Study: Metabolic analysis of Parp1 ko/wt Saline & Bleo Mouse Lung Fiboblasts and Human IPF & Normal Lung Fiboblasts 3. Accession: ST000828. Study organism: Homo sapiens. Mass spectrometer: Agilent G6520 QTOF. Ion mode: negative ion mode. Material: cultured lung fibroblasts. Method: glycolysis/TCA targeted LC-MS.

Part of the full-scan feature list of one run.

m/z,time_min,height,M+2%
270.865,19.89,9.4e2,-
230.851,19.89,8.6e2,-
236.860,19.90,1.8e3,-
304.779,19.90,1.1e3,-
558.063,19.90,8.3e2,-
294.819,19.92,9.8e2,-
190.897,19.92,8.0e2,-
170.906,19.94,1.5e3,-
310.794,19.94,8.3e2,-
246.889,19.95,1.7e3,-
330.897,19.95,7.5e2,-
881.025,19.97,2.0e3,-
150.944,19.99,8.1e2,-
286.910,19.99,8.0e2,-
230.912,20.00,1.6e3,-
170.908,20.00,9.6e2,-
344.028,20.00,8.2e2,-
312.791,20.02,8.3e2,-
176.045,20.04,8.0e2,-
539.905,20.04,7.6e2,-
537.907,20.09,1.4e3,-
441.038,20.09,1.3e3,-
230.851,20.09,8.0e2,-
286.834,20.09,8.0e2,-
170.905,20.10,9.0e2,-
1005.973,20.10,8.7e2,-
299.002,20.10,7.8e2,-
501.940,20.14,1.0e3,-
130.086,20.14,8.9e2,-
448.001,20.14,8.1e2,-
192.956,20.15,3.3e3,-
249.033,20.15,1.6e3,-
499.951,20.15,7.8e2,-
188.902,20.17,1.6e3,-
959.989,20.22,1.7e3,-
1007.997,20.24,7.3e2,-
229.010,20.27,1.4e3,-
310.799,20.29,1.1e3,-
344.797,20.29,9.2e2,-
193.052,20.29,7.4e2,-
114.925,20.30,1.5e3,-
256.235,20.30,1.4e3,-
308.882,20.32,1.2e3,-
306.846,20.32,9.7e2,-
270.866,20.34,1.0e3,-
230.851,20.34,8.3e2,-
558.064,20.34,8.2e2,-
325.016,20.34,7.4e2,-
114.979,20.35,8.1e2,-
158.988,20.35,7.6e2,-
116.969,20.40,1.5e3,-
978.973,20.40,8.3e2,-
241.216,20.42,9.2e2,-
294.818,20.42,8.8e2,-
286.903,20.42,7.3e2,-
984.004,20.44,1.4e3,-
194.946,20.45,1.0e3,-
134.938,20.47,8.3e2,-
320.747,20.49,8.0e2,-
134.935,20.49,7.5e2,-
108.901,20.50,1.6e3,-
248.879,20.50,1.2e3,-
230.847,20.50,8.1e2,-
259.022,20.50,7.9e2,-
150.947,20.52,8.4e2,-
347.039,20.52,7.9e2,-
285.101,20.52,7.9e2,-
248.877,20.55,1.5e3,-
256.237,20.57,1.2e3,-
310.791,20.57,8.9e2,-
299.004,20.57,8.5e2,-
330.899,20.57,8.2e2,-
249.036,20.59,1.4e3,-
755.983,20.59,8.8e2,-
344.796,20.60,8.3e2,-
304.774,20.62,9.9e2,-
94.980,20.65,1.8e3,-
959.983,20.67,1.4e3,-
256.235,20.67,1.4e3,-
450.874,20.67,9.7e2,-
325.017,20.67,8.5e2,-
174.954,20.70,1.5e3,-
462.065,20.70,1.3e3,-
294.822,20.70,7.6e2,-
500.018,20.72,8.7e2,-
360.968,20.75,8.4e2,-
347.033,20.75,7.6e2,-
212.908,20.77,8.3e2,-
286.835,20.77,7.8e2,-
344.032,20.79,7.8e2,-
230.913,20.84,1.7e3,-
206.868,20.85,1.3e3,-
308.880,20.87,1.1e3,-
176.983,20.89,1.3e3,-
253.216,20.89,8.5e2,-
306.849,20.90,7.8e2,-
249.033,20.92,1.6e3,-
261.056,20.92,1.2e3,-
442.014,20.92,8.7e2,-
150.944,20.92,7.5e2,-
